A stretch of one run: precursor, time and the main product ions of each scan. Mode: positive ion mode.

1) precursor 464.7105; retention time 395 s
89.0592: 100%; 62.9285: 31%; 71.0852: 29%; 69.0694: 25%; 60.0804: 23%; 67.0536: 23%
81.0692: 23%; 133.0860: 19%; 95.0848: 19%; 71.0486: 18%

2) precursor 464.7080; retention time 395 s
89.0592: 100%; 60.0804: 33%; 71.0850: 32%; 62.9287: 29%; 69.0692: 24%; 67.0537: 22%
133.0856: 22%; 81.0696: 21%; 95.0848: 20%; 87.0434: 18%

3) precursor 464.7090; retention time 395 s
89.0595: 100%; 62.9287: 37%; 60.0805: 33%; 71.0852: 27%; 133.0850: 24%; 67.0538: 23%
95.0844: 21%; 69.0694: 21%; 81.0693: 19%; 71.0487: 18%

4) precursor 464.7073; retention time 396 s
89.0592: 100%; 62.9285: 31%; 60.0806: 31%; 71.0848: 27%; 133.0854: 22%; 81.0695: 21%
69.0692: 20%; 71.0490: 20%; 67.0539: 19%; 87.0436: 18%

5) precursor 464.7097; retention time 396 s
89.0594: 100%; 62.9283: 31%; 60.0805: 29%; 71.0851: 29%; 69.0696: 27%; 133.0849: 23%
67.0538: 22%; 73.0278: 20%; 71.0484: 19%; 95.0845: 19%

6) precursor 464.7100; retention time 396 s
89.0594: 100%; 71.0848: 31%; 60.0803: 26%; 69.0697: 25%; 62.9284: 25%; 133.0854: 22%
67.0537: 22%; 81.0696: 18%; 87.0435: 16%; 95.0845: 16%

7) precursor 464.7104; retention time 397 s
89.0591: 100%; 62.9285: 32%; 71.0848: 27%; 69.0692: 24%; 133.0852: 23%; 60.0805: 21%
81.0692: 20%; 95.0846: 19%; 73.0280: 18%; 67.0538: 17%

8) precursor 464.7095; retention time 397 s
89.0593: 100%; 62.9284: 25%; 133.0853: 22%; 71.0853: 20%; 69.0693: 18%; 60.0804: 17%
81.0693: 17%; 71.0488: 16%; 67.0534: 15%; 95.0849: 15%

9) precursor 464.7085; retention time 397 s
89.0592: 100%; 71.0850: 24%; 62.9284: 20%; 133.0852: 19%; 69.0695: 19%; 67.0538: 18%
81.0691: 18%; 95.0848: 17%; 73.0281: 17%; 71.0483: 14%

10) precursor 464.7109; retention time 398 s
89.0593: 100%; 62.9286: 28%; 71.0848: 21%; 133.0856: 20%; 69.0694: 20%; 81.0697: 18%
73.0281: 17%; 67.0536: 16%; 87.0432: 16%; 95.0848: 16%

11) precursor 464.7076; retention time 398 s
89.0592: 100%; 62.9286: 29%; 71.0852: 25%; 133.0854: 22%; 69.0695: 19%; 95.0849: 17%
67.0536: 16%; 87.0435: 15%; 81.0692: 15%; 71.0485: 14%

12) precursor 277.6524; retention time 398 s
89.0591: 100%; 71.0852: 27%; 62.9284: 24%; 67.0534: 20%; 133.0854: 18%; 69.0693: 17%
95.0849: 15%; 73.0281: 15%; 71.0483: 15%; 81.0691: 14%

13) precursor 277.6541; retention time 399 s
89.0592: 100%; 62.9285: 24%; 71.0852: 21%; 69.0695: 17%; 133.0857: 16%; 95.0849: 15%
67.0536: 15%; 81.0693: 14%; 87.0436: 14%; 73.0281: 13%

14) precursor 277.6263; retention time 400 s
89.0509: 100%; 71.0783: 19%; 133.0729: 18%; 62.9226: 18%; 69.0633: 17%; 95.0757: 15%
67.0475: 14%; 87.0353: 13%; 81.0614: 13%; 73.0212: 13%

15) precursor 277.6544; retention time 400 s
89.0592: 100%; 62.9284: 22%; 71.0852: 17%; 133.0854: 16%; 67.0537: 14%; 69.0693: 14%
95.0845: 13%; 73.0277: 12%; 81.0693: 12%; 77.0381: 11%

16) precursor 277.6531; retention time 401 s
89.0592: 100%; 71.0849: 21%; 62.9284: 19%; 133.0855: 15%; 73.0280: 14%; 69.0693: 14%
81.0692: 13%; 67.0535: 12%; 95.0849: 12%; 87.0431: 11%

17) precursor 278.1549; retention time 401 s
89.0592: 100%; 62.9284: 20%; 71.0851: 17%; 95.0847: 15%; 133.0856: 15%; 69.0692: 15%
67.0535: 13%; 73.0279: 12%; 87.0435: 12%; 81.0690: 12%

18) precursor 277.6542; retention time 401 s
89.0593: 100%; 62.9286: 24%; 71.0847: 19%; 133.0853: 17%; 67.0538: 16%; 69.0688: 14%
95.0847: 13%; 81.0689: 12%; 87.0434: 11%; 70.0649: 11%

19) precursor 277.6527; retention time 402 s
89.0590: 100%; 62.9284: 20%; 71.0851: 18%; 133.0854: 18%; 69.0694: 15%; 81.0695: 15%
67.0536: 13%; 95.0852: 13%; 87.0435: 12%; 77.0385: 10%

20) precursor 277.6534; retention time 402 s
89.0592: 100%; 62.9285: 21%; 71.0850: 18%; 95.0847: 15%; 81.0690: 15%; 67.0537: 14%
69.0694: 14%; 133.0855: 13%; 77.0379: 11%; 73.0282: 11%

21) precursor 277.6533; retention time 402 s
89.0591: 100%; 71.0850: 21%; 62.9284: 21%; 67.0537: 17%; 69.0693: 16%; 133.0853: 14%
95.0851: 14%; 81.0692: 13%; 87.0433: 12%; 85.1004: 11%

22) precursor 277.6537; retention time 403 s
89.0592: 100%; 62.9286: 24%; 71.0849: 20%; 81.0694: 18%; 95.0848: 18%; 69.0697: 16%
133.0848: 15%; 67.0535: 14%; 91.0536: 12%; 109.1002: 12%

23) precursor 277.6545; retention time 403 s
89.0592: 100%; 62.9284: 23%; 71.0848: 22%; 67.0536: 21%; 69.0694: 17%; 81.0692: 16%
133.0854: 16%; 95.0849: 16%; 87.0437: 11%; 91.0535: 11%

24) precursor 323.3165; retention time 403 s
89.0592: 100%; 71.0852: 24%; 62.9284: 23%; 95.0847: 19%; 67.0540: 17%; 81.0690: 17%
69.0694: 16%; 87.0434: 16%; 133.0855: 14%; 83.0851: 13%

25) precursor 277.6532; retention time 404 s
89.0591: 100%; 71.0848: 22%; 69.0693: 21%; 67.0537: 19%; 62.9285: 19%; 95.0849: 17%
81.0698: 15%; 83.0847: 14%; 133.0855: 14%; 87.0432: 14%

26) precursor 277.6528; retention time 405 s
89.0591: 100%; 62.9285: 31%; 71.0851: 28%; 95.0844: 22%; 67.0535: 20%; 69.0696: 19%
87.0433: 18%; 81.0692: 17%; 133.0852: 15%; 79.0534: 14%

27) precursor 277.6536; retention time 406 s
89.0592: 100%; 62.9283: 26%; 71.0852: 23%; 67.0535: 21%; 81.0693: 18%; 95.0848: 18%
69.0697: 16%; 133.0857: 14%; 83.0853: 14%; 109.0996: 13%

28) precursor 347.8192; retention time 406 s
89.0593: 100%; 62.9285: 30%; 71.0851: 28%; 69.0697: 23%; 67.0541: 22%; 81.0693: 21%
95.0847: 19%; 77.0378: 16%; 133.0854: 16%; 64.9263: 14%

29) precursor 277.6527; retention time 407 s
89.0590: 100%; 62.9285: 40%; 71.0851: 37%; 67.0539: 30%; 69.0695: 26%; 81.0691: 25%
95.0847: 23%; 133.0863: 22%; 83.0849: 20%; 91.0536: 20%

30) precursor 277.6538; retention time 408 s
89.0592: 100%; 62.9285: 40%; 71.0852: 34%; 69.0693: 28%; 81.0692: 24%; 95.0846: 22%
67.0537: 22%; 64.9267: 20%; 83.0849: 17%; 77.0383: 16%

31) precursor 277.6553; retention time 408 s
89.0592: 100%; 62.9287: 47%; 71.0852: 42%; 67.0535: 29%; 69.0695: 29%; 81.0699: 28%
95.0845: 27%; 133.0858: 25%; 77.0379: 21%; 64.9269: 20%

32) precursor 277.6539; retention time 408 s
89.0592: 100%; 62.9287: 46%; 71.0852: 33%; 95.0845: 24%; 81.0694: 24%; 69.0692: 22%
67.0539: 20%; 133.0864: 17%; 64.9268: 17%; 85.1008: 17%

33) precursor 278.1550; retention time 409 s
89.0593: 100%; 62.9285: 50%; 71.0851: 36%; 69.0694: 28%; 95.0848: 25%; 81.0692: 25%
67.0538: 22%; 83.0847: 19%; 87.0438: 18%; 77.0381: 18%

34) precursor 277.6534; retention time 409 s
89.0591: 100%; 62.9285: 40%; 71.0853: 32%; 69.0692: 28%; 95.0846: 27%; 81.0692: 27%
67.0537: 26%; 87.0434: 21%; 91.0537: 18%; 133.0861: 17%

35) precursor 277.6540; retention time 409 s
89.0592: 100%; 62.9286: 43%; 71.0850: 31%; 69.0694: 26%; 67.0536: 24%; 95.0850: 24%
81.0693: 24%; 133.0858: 19%; 64.9268: 18%; 83.0852: 18%

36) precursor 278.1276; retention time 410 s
89.0511: 100%; 62.9226: 46%; 71.0787: 38%; 81.0618: 30%; 69.0631: 26%; 67.0474: 25%
95.0762: 24%; 133.0729: 21%; 83.0772: 20%; 109.0897: 18%

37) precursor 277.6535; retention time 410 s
89.0591: 100%; 62.9285: 46%; 71.0853: 37%; 69.0697: 36%; 81.0692: 28%; 95.0852: 28%
67.0536: 25%; 83.0853: 23%; 79.0537: 20%; 64.9266: 19%

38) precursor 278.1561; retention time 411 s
89.0592: 100%; 62.9287: 40%; 71.0850: 33%; 95.0850: 29%; 69.0693: 26%; 67.0535: 25%
81.0692: 25%; 83.0848: 21%; 70.0647: 20%; 77.0378: 19%

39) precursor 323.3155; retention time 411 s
89.0592: 100%; 62.9285: 47%; 67.0536: 38%; 71.0849: 36%; 69.0696: 33%; 95.0845: 30%
81.0694: 29%; 91.0537: 23%; 109.1001: 21%; 79.0536: 19%

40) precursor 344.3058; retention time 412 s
89.0505: 100%; 62.9221: 39%; 71.0782: 35%; 69.0629: 31%; 95.0755: 29%; 67.0470: 29%
81.0612: 26%; 87.0350: 22%; 83.0766: 21%; 91.0445: 20%

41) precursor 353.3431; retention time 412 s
89.0593: 100%; 71.0852: 45%; 62.9283: 42%; 67.0535: 32%; 81.0688: 32%; 95.0849: 32%
77.0380: 26%; 69.0695: 25%; 91.0531: 22%; 64.9266: 22%

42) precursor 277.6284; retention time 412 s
89.0509: 100%; 62.9226: 59%; 71.0785: 50%; 67.0478: 36%; 95.0760: 36%; 69.0633: 30%
81.0622: 30%; 64.9206: 26%; 85.0931: 24%; 77.0310: 24%

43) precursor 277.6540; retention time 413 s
89.0593: 100%; 71.0852: 51%; 62.9285: 49%; 69.0694: 45%; 67.0538: 33%; 95.0849: 29%
81.0691: 28%; 83.0848: 26%; 77.0381: 25%; 133.0857: 25%

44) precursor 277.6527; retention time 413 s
89.0592: 100%; 62.9283: 44%; 71.0852: 43%; 69.0693: 30%; 81.0692: 29%; 67.0537: 28%
95.0847: 27%; 64.9268: 20%; 87.0437: 20%; 70.0649: 19%

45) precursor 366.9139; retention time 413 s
89.0593: 100%; 62.9285: 48%; 71.0850: 38%; 69.0696: 32%; 81.0693: 31%; 67.0535: 29%
95.0847: 27%; 83.0850: 21%; 64.9266: 21%; 283.2623: 20%

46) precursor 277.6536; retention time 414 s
89.0593: 100%; 62.9285: 57%; 71.0849: 44%; 69.0694: 32%; 95.0847: 32%; 81.0691: 31%
67.0535: 27%; 83.0849: 23%; 70.0653: 20%; 85.1006: 20%

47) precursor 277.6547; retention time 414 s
89.0592: 100%; 62.9285: 54%; 71.0850: 46%; 81.0693: 35%; 69.0694: 33%; 67.0536: 33%
83.0847: 27%; 95.0852: 27%; 64.9267: 26%; 85.1006: 23%

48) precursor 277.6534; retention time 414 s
89.0590: 100%; 62.9285: 53%; 71.0848: 42%; 67.0538: 36%; 69.0694: 32%; 81.0691: 31%
95.0846: 29%; 109.0999: 26%; 77.0379: 24%; 64.9270: 24%

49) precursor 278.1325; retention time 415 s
89.0512: 100%; 62.9230: 55%; 71.0786: 36%; 67.0476: 34%; 69.0630: 32%; 81.0619: 30%
95.0762: 27%; 109.0898: 23%; 91.0456: 22%; 77.0312: 22%

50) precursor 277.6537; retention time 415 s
89.0590: 100%; 62.9284: 54%; 71.0850: 43%; 67.0536: 39%; 81.0695: 36%; 69.0692: 32%
95.0851: 28%; 83.0849: 28%; 70.0649: 26%; 109.1003: 25%

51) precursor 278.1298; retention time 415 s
89.0507: 100%; 62.9227: 56%; 71.0784: 42%; 95.0758: 38%; 69.0629: 35%; 81.0616: 33%
67.0469: 32%; 64.9208: 26%; 109.0893: 26%; 83.0769: 25%

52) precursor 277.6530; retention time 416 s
89.0591: 100%; 62.9285: 63%; 71.0852: 52%; 67.0537: 38%; 95.0847: 37%; 60.0438: 34%
69.0690: 33%; 81.0690: 30%; 83.0849: 27%; 64.9265: 25%

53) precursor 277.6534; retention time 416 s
89.0589: 100%; 62.9285: 52%; 71.0852: 47%; 60.0439: 45%; 95.0847: 38%; 67.0534: 35%
69.0696: 35%; 81.0692: 33%; 64.9263: 27%; 133.0866: 25%

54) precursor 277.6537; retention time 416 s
89.0590: 100%; 62.9284: 68%; 60.0439: 56%; 71.0849: 46%; 95.0848: 36%; 67.0534: 34%
69.0692: 31%; 81.0693: 30%; 83.0850: 30%; 70.0649: 25%

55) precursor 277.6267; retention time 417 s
89.0505: 100%; 60.0381: 59%; 62.9223: 57%; 71.0780: 41%; 69.0627: 39%; 81.0612: 37%
95.0758: 35%; 67.0474: 26%; 64.9204: 26%; 91.0446: 24%

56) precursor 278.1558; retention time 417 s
89.0591: 100%; 60.0440: 76%; 62.9284: 59%; 71.0850: 48%; 67.0536: 34%; 95.0846: 31%
81.0688: 30%; 69.0692: 29%; 64.9266: 25%; 77.0383: 25%

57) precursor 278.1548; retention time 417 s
89.0592: 100%; 60.0441: 65%; 62.9285: 54%; 71.0854: 39%; 95.0847: 37%; 69.0693: 32%
67.0536: 31%; 81.0693: 28%; 83.0849: 25%; 77.0380: 24%

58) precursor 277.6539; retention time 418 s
89.0590: 100%; 60.0438: 65%; 62.9285: 61%; 95.0850: 40%; 71.0848: 40%; 69.0696: 35%
81.0690: 32%; 67.0536: 30%; 71.0485: 24%; 83.0848: 24%

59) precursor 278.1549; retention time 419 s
89.0594: 100%; 62.9286: 64%; 71.0854: 41%; 60.0440: 40%; 69.0693: 38%; 67.0539: 35%
95.0846: 33%; 81.0692: 31%; 64.9267: 28%; 83.0849: 28%

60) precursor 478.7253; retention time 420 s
89.0593: 100%; 62.9285: 58%; 67.0536: 46%; 81.0694: 39%; 71.0850: 38%; 95.0843: 37%
69.0694: 31%; 71.0488: 27%; 283.2621: 27%; 64.9267: 27%

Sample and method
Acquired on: 6540 Q-TOF LC/MS
Preparation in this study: Purified toxin standards analysed by reverse-phase LC-MS/MS on an Agilent 6540 Q-TOF.
This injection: material: azaspiracid AZA-8; run type: standard
Title: MetaboLights MTBLS599 - GNPS Marine toxins spectral database for dereplication purpose
MassIVE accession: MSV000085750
